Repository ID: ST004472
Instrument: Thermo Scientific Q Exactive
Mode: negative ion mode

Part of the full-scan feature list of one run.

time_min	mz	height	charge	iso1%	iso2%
12.32	184.994	7.1e5	-	-	-
12.32	220.946	4.3e5	-	-	-
12.32	98.007	2.3e5	-	-	-
12.32	244.973	2.3e5	-	-	-
12.32	247.945	1.6e5	-	-	-
12.32	222.942	1.4e5	-	-	-
12.34	73.020	3.4e5	-	-	-
12.34	125.900	2.0e5	-	-	-
12.35	131.044	4.5e5	-	-	-
12.35	102.056	3.5e5	-	-	-
12.35	114.936	2.3e5	-	-	-
12.36	143.023	2.8e5	-	-	-
12.36	125.018	4.4e5	-	-	-
12.37	228.081	3.2e5	-	-	-
12.38	220.950	3.1e5	-	-	-
12.38	134.047	2.3e5	-	-	-
12.38	245.222	1.8e5	-	-	-
12.38	92.007	1.7e5	-	-	-
12.38	183.013	1.4e5	-	-	-
12.38	248.199	1.3e5	-	-	-
12.38	247.949	1.2e5	-	-	-
12.40	244.977	1.5e5	-	-	-
12.41	115.076	2.6e5	-	-	-
12.41	221.154	2.0e5	-	-	-
12.41	185.158	5.1e5	-	-	-
12.41	184.997	4.6e5	-	-	-
12.41	265.083	3.4e5	1	17	-
12.41	116.972	3.0e5	-	-	-
12.41	221.161	2.6e5	-	-	-
12.41	92.063	1.9e5	-	-	-
12.41	125.900	1.8e5	-	-	-
12.42	114.056	2.3e5	-	-	-
12.42	116.035	1.2e5	-	-	-
12.43	220.946	2.6e5	-	-	-
12.43	74.999	2.4e5	-	-	-
12.46	116.035	1.3e5	-	-	-
12.46	221.154	1.5e5	-	-	-
12.47	221.160	1.8e5	-	-	-
12.47	156.030	1.7e5	-	-	-
12.47	185.158	2.4e5	-	-	-
12.48	200.020	6.7e5	-	-	-
12.48	184.997	2.7e5	-	-	-
12.48	220.949	2.0e5	-	-	-
12.49	112.040	1.8e5	-	-	-
12.49	376.066	1.3e5	-	-	-
12.55	119.947	3.4e5	-	-	-
12.56	253.086	1.5e5	-	-	-
12.56	143.991	1.2e5	-	-	-
12.57	209.949	1.3e5	-	-	-
12.58	362.102	1.6e5	-	-	-
12.59	121.944	1.3e5	-	-	-
12.62	102.056	5.6e5	1	5	-
12.63	224.023	3.6e5	1	9	-
12.66	261.067	1.5e5	-	-	-
12.69	76.970	1.5e5	-	-	-
12.70	254.015	1.3e5	-	-	-
12.72	152.986	1.5e5	-	-	-
12.72	241.012	1.2e5	-	-	-
12.73	259.130	3.2e5	-	-	-
12.76	330.020	4.0e5	1	7	-
12.76	304.061	3.0e5	-	-	-
12.76	327.046	2.0e5	1	11	-
12.76	303.002	1.7e5	-	-	-
12.76	356.171	1.5e5	1	21	-
12.78	513.075	1.6e5	1	16	-
12.78	491.093	1.6e5	1	17	-
12.79	145.069	2.1e5	-	-	-
12.80	320.073	1.6e5	-	-	-
12.81	253.086	2.9e5	-	-	-
12.81	144.957	2.1e5	-	-	-
12.85	229.991	4.8e5	1	6	-
12.85	265.083	4.5e5	1	12	-
12.85	166.996	2.0e5	-	-	-
12.87	202.072	2.2e5	1	10	-
12.87	290.088	1.8e5	1	14	-
12.87	251.973	1.5e5	-	-	-
12.88	159.030	6.7e5	1	7	-
12.88	166.014	2.0e5	-	-	-
12.89	269.002	4.1e5	-	-	-
12.92	235.953	6.3e5	-	-	-
12.92	101.061	2.2e5	-	-	-
12.97	376.066	2.0e5	-	-	-
12.98	309.040	3.6e5	1	10	-
12.98	250.981	2.4e5	-	-	-
12.98	208.934	2.4e5	-	-	-
12.98	92.928	1.8e5	-	-	-
12.98	362.103	1.7e5	-	-	-
12.98	94.925	1.3e5	-	-	-
13.04	114.936	3.8e5	-	-	-
13.04	212.067	2.0e5	-	-	-
13.04	173.004	1.2e5	-	-	-
13.07	124.007	2.4e5	-	-	-
13.07	192.990	1.7e5	-	-	-
13.07	172.958	1.6e5	-	-	-
13.07	196.994	1.2e5	-	-	-
13.10	278.000	7.6e5	-	-	-
13.10	253.086	4.8e5	-	-	-
13.10	224.023	4.4e5	-	-	-
13.10	320.047	3.5e5	1	11	8
13.10	99.006	2.5e5	-	-	-
13.10	190.015	1.7e5	-	-	-
13.10	141.070	1.2e5	-	-	-
13.14	152.986	1.8e5	-	-	-
13.14	236.953	1.4e5	-	-	-
13.16	166.996	2.4e5	-	-	-
13.16	368.077	1.2e5	-	-	-
13.19	136.891	9.8e5	-	-	-
13.19	229.991	6.3e5	-	-	-
13.19	202.072	4.8e5	1	8	-
13.19	332.992	3.5e5	-	-	-
13.19	135.895	3.5e5	-	-	-
13.19	269.002	2.7e5	-	-	-
13.19	96.969	2.0e5	-	-	-
13.19	92.928	1.8e5	-	-	-
13.19	132.900	1.8e5	-	-	-
13.19	387.022	1.4e5	-	-	-
13.19	137.892	1.3e5	-	-	-
13.22	114.936	6.1e5	-	-	-
13.22	145.069	4.5e5	-	-	-
13.22	277.050	3.7e5	-	-	-
13.22	144.957	2.0e5	-	-	-
13.25	249.052	2.3e5	-	-	-
13.25	118.093	2.0e5	-	-	-
13.25	153.981	1.7e5	-	-	-
13.25	122.975	1.4e5	-	-	-
13.25	324.050	1.3e5	-	-	-
13.27	114.964	2.7e5	-	-	-
13.27	165.040	1.7e5	-	-	-
13.27	245.114	1.3e5	-	-	-
13.31	119.976	4.4e5	-	-	-
13.31	176.009	2.6e5	-	-	-
13.31	280.028	1.4e5	-	-	-
13.33	203.028	9.2e5	1	4	-
13.33	72.009	8.3e5	-	-	-
13.33	259.091	7.5e5	1	11	-
13.33	200.054	7.3e5	1	8	-
13.33	304.134	2.0e5	-	-	-
13.33	127.897	1.7e5	-	-	-
13.33	374.093	1.5e5	-	-	-
13.33	119.048	1.3e5	-	-	-
13.35	114.936	6.8e5	-	-	-
13.35	292.016	2.5e5	-	-	-
13.35	398.123	2.2e5	1	15	-
13.35	334.063	1.7e5	-	-	-
13.35	425.123	1.3e5	-	-	-
13.35	247.990	1.2e5	-	-	-
13.37	132.868	8.2e5	-	-	-
13.37	134.865	5.1e5	-	-	-
13.37	125.900	4.7e5	-	-	-
13.37	118.010	4.7e5	-	-	-
13.37	302.045	4.1e5	1	10	14
13.37	116.934	3.1e5	-	-	-
13.37	86.025	2.4e5	-	-	-
13.37	136.863	2.0e5	-	-	-
13.37	226.801	1.9e5	-	-	-
13.37	203.023	1.6e5	-	-	-
13.39	115.040	6.3e5	1	7	-
13.39	273.052	4.7e5	-	-	-
13.39	145.050	4.0e5	-	-	-
13.39	224.803	3.0e5	-	-	-
13.39	116.928	2.6e5	-	-	-
13.39	231.098	2.5e5	-	-	-
13.39	207.080	1.6e5	-	-	-
13.39	148.991	1.6e5	-	-	-
13.39	308.098	1.3e5	-	-	-
13.42	83.025	7.5e5	-	-	-
13.42	207.073	1.7e5	-	-	-
13.42	195.077	1.2e5	-	-	-
13.44	118.093	2.5e5	-	-	-
13.44	225.017	2.1e5	-	-	-
13.44	331.072	1.6e5	-	-	-
13.44	140.964	1.2e5	-	-	-
13.47	202.026	1.3e5	-	-	-
13.47	273.034	1.3e5	-	-	-
13.49	170.046	4.4e5	-	-	-
13.49	230.039	2.3e5	-	-	-
13.49	286.102	2.0e5	-	-	-
13.50	114.936	4.9e5	-	-	-
13.50	135.030	1.6e5	-	-	-
13.50	79.957	1.6e5	-	-	-
13.50	94.972	1.5e5	-	-	-
13.50	316.140	1.3e5	-	-	-
13.50	189.088	1.2e5	-	-	-
13.52	784.149	8.1e5	1	37	-
13.52	256.082	6.8e5	1	15	-
13.52	250.992	6.1e5	-	-	-
13.52	92.975	4.0e5	-	-	-
13.52	99.009	3.9e5	-	-	-
13.52	347.102	2.2e5	-	-	-
13.52	302.124	1.9e5	-	-	-
13.52	259.057	1.8e5	-	-	-
13.52	74.044	1.7e5	-	-	-
13.52	138.970	1.5e5	-	-	-
13.52	167.043	1.4e5	-	-	-
13.52	324.050	1.4e5	-	-	-
13.54	288.109	8.3e5	1	14	-
13.54	227.065	4.7e5	-	-	-
13.54	313.113	4.6e5	1	12	-
13.54	196.054	3.9e5	-	-	-
13.54	130.998	3.9e5	-	-	-
13.54	174.040	3.7e5	-	-	-
13.54	231.062	2.7e5	-	-	-
13.54	103.040	2.6e5	-	-	-
13.54	336.050	2.6e5	-	-	-
13.54	191.019	2.4e5	-	-	-
13.54	291.131	2.3e5	-	-	-
13.54	208.057	2.3e5	-	-	-
13.54	355.018	1.7e5	-	-	-
13.54	410.563	1.4e5	-	-	-
13.54	251.003	1.3e5	-	-	-
13.54	156.030	1.2e5	-	-	-
13.56	367.056	7.6e5	-	-	-
13.56	471.082	3.4e5	-	-	-
13.56	177.040	2.8e5	-	-	-
13.56	290.124	2.3e5	-	-	-
13.56	125.035	1.9e5	-	-	-
13.56	286.050	1.9e5	-	-	-
13.56	457.070	1.8e5	-	-	-
13.56	285.084	1.2e5	-	-	-
13.59	664.117	6.5e5	1	25	-
13.59	555.977	5.8e5	1	25	36
13.59	72.993	3.7e5	-	-	-
13.59	146.059	3.6e5	-	-	-
13.59	249.055	2.6e5	-	-	-
13.59	101.072	2.2e5	-	-	-
13.59	258.073	2.1e5	-	-	-
13.59	166.084	1.8e5	-	-	-
13.59	314.097	1.8e5	-	-	-
13.59	260.070	1.7e5	-	-	-
13.59	260.058	1.5e5	-	-	-
13.59	261.073	1.2e5	-	-	-
13.61	236.988	8.8e5	-	-	-
13.61	145.117	4.2e5	-	-	-
13.61	438.082	3.7e5	-	-	-
13.61	279.034	3.6e5	-	-	-
13.61	235.991	2.3e5	-	-	-
13.61	808.118	2.2e5	1	36	-
13.61	229.012	2.0e5	-	-	-
13.64	328.058	9.9e5	1	10	-
13.64	246.042	8.0e5	-	-	-
13.64	394.135	4.6e5	-	-	-
13.64	262.093	3.1e5	-	-	-
13.64	635.142	2.8e5	-	-	-
13.64	337.058	2.7e5	-	-	-
13.64	382.100	2.6e5	-	-	-
13.64	611.144	2.3e5	-	-	-
13.64	383.114	2.2e5	-	-	-
13.64	228.049	2.0e5	-	-	-
13.64	245.046	1.9e5	-	-	-
13.64	280.013	1.4e5	-	-	-
13.64	278.038	1.4e5	-	-	-
13.64	475.111	1.4e5	-	-	-
13.67	275.021	9.0e5	-	-	-
13.67	308.992	8.2e5	-	-	-
13.67	72.993	8.1e5	-	-	-
13.67	244.113	7.1e5	1	16	-
13.67	386.033	5.6e5	-	-	-
13.67	651.115	4.5e5	1	32	-
13.67	288.066	4.4e5	-	-	-
13.67	521.132	3.0e5	-	-	-
13.67	274.025	2.0e5	-	-	-
13.67	267.072	1.9e5	-	-	-
13.67	254.078	1.9e5	-	-	-
13.67	102.023	1.9e5	-	-	-
13.67	315.081	1.4e5	-	-	-
13.67	228.099	1.4e5	-	-	-
13.67	143.046	1.3e5	-	-	-
13.67	455.097	1.3e5	-	-	-
13.67	128.081	1.2e5	-	-	-
13.67	210.088	1.2e5	-	-	-
13.70	403.148	5.0e5	-	-	-
13.70	147.043	3.9e5	-	-	-
13.70	168.027	3.5e5	-	-	-
13.70	563.179	3.2e5	1	19	-
13.70	330.070	2.9e5	-	-	-
13.70	104.070	1.9e5	-	-	-
13.70	104.002	1.9e5	-	-	-
13.70	293.099	1.5e5	-	-	-
13.70	289.177	1.5e5	-	-	-
13.70	186.038	1.3e5	-	-	-
13.72	331.055	9.6e5	-	-	-
13.72	289.044	5.4e5	-	-	-
13.72	491.085	5.3e5	-	-	-
13.72	529.040	2.5e5	-	-	-
13.72	116.035	1.6e5	-	-	-
13.72	441.104	1.5e5	-	-	-
13.72	266.005	1.5e5	-	-	-
13.72	399.057	1.2e5	-	-	-
13.75	157.052	9.9e5	-	-	-
13.75	292.072	2.3e5	-	-	-
13.75	369.010	2.1e5	-	-	-
13.75	327.000	2.1e5	-	-	-
13.75	171.006	2.1e5	-	-	-
13.75	361.138	2.0e5	-	-	-
13.75	135.045	1.8e5	-	-	-
13.77	72.009	8.2e5	-	-	-
13.77	94.980	6.9e5	-	-	-
13.77	440.131	5.8e5	-	-	-
13.77	157.056	4.9e5	-	-	-
13.77	120.012	3.8e5	-	-	-
13.77	401.528	2.8e5	-	-	-
13.77	130.051	2.4e5	-	-	-
13.77	213.947	2.3e5	-	-	-
13.77	100.040	2.2e5	-	-	-
13.77	142.051	2.0e5	-	-	-
13.77	563.123	1.7e5	-	-	-
13.77	152.995	1.3e5	-	-	-
13.77	342.016	1.3e5	-	-	-
13.80	381.988	8.7e5	1	9	17
13.80	187.108	7.1e5	-	-	-
13.80	198.017	6.9e5	-	-	-
13.80	261.049	5.6e5	-	-	-
13.80	442.009	5.0e5	-	-	-
13.80	224.165	4.6e5	-	-	-
13.80	379.955	4.5e5	1	11	23
13.80	104.068	3.1e5	-	-	-
13.80	204.986	3.0e5	-	-	-
13.80	288.060	2.8e5	-	-	-
13.80	512.069	2.2e5	-	-	-
13.80	357.047	1.9e5	-	-	-
13.80	106.039	1.8e5	-	-	-
13.80	158.923	1.7e5	-	-	-
13.80	203.991	1.2e5	-	-	-
13.82	243.038	6.9e5	-	-	-
13.82	172.001	6.3e5	1	15	-
13.82	410.002	5.5e5	-	-	-
13.82	268.947	4.8e5	-	-	-
13.82	281.107	4.1e5	-	-	-
13.82	479.964	3.1e5	-	-	-
13.82	230.007	2.9e5	-	-	-
13.82	295.994	2.8e5	-	-	-
13.82	337.945	2.6e5	-	-	-
13.82	97.977	2.2e5	-	-	-
13.82	379.144	1.9e5	-	-	-
13.82	478.087	1.5e5	-	-	-
13.82	335.065	1.4e5	-	-	-
13.82	317.087	1.3e5	-	-	-
13.82	435.921	1.2e5	-	-	-
13.82	215.014	1.2e5	-	-	-
13.85	370.042	5.5e5	-	-	-
13.85	397.966	3.7e5	-	-	-
13.85	299.989	3.2e5	-	-	-
13.85	507.979	2.6e5	-	-	-
13.85	353.077	2.5e5	-	-	-
13.85	169.986	1.9e5	-	-	-
13.85	301.947	1.9e5	-	-	-
13.85	341.015	1.6e5	-	-	-
13.85	577.942	1.5e5	-	-	-
13.85	285.085	1.4e5	-	-	-
13.85	366.924	1.2e5	-	-	-
13.88	359.043	9.5e5	-	-	-
13.88	457.020	4.1e5	-	-	-
13.88	365.940	3.2e5	-	-	-
13.88	112.937	2.7e5	-	-	-
13.88	468.019	2.1e5	-	-	-
13.88	328.900	2.1e5	-	-	-
13.88	463.916	1.9e5	-	-	-
13.88	216.994	1.4e5	-	-	-
13.88	338.929	1.3e5	-	-	-
13.90	686.810	7.0e5	1	18	43
13.90	646.875	6.9e5	1	16	34
13.90	159.965	4.5e5	-	-	-
13.90	784.787	3.4e5	-	-	-
13.90	97.977	3.2e5	-	-	-
13.90	342.070	2.7e5	-	-	-
13.90	604.865	2.4e5	-	-	-
13.90	356.940	2.2e5	-	-	-
13.90	495.943	1.8e5	-	-	-
13.90	744.852	1.6e5	-	-	-
13.90	454.918	1.5e5	-	-	-
13.90	554.997	1.3e5	-	-	-
13.90	353.157	1.3e5	-	-	-
13.90	426.877	1.3e5	-	-	-
13.90	289.995	1.2e5	-	-	-
13.90	330.898	1.2e5	-	-	-
13.93	644.029	9.7e5	1	26	11
13.93	490.856	9.2e5	1	11	39
13.93	550.877	8.8e5	1	11	34
13.93	588.833	6.9e5	1	11	40
13.93	354.925	6.2e5	-	-	-
13.93	212.957	5.9e5	-	-	-
13.93	252.039	5.0e5	-	-	-
13.93	648.852	5.0e5	-	-	-
13.93	302.533	4.8e5	-	-	-
13.93	304.115	3.8e5	-	-	-
13.93	256.947	3.8e5	-	-	-
13.93	454.899	3.1e5	-	-	-
13.93	742.006	2.9e5	-	-	-
13.93	143.970	2.7e5	-	-	-
13.93	650.853	2.6e5	-	-	-
13.93	779.962	2.4e5	-	-	-
13.93	160.968	1.6e5	-	-	-
13.93	255.098	1.6e5	-	-	-
13.93	208.962	1.5e5	-	-	-
13.93	222.030	1.3e5	-	-	-
13.96	114.980	9.0e5	-	-	-
13.96	137.996	4.9e5	-	-	-
13.96	444.032	3.4e5	-	-	-
13.96	252.892	2.9e5	-	-	-
13.96	394.859	2.5e5	-	-	-
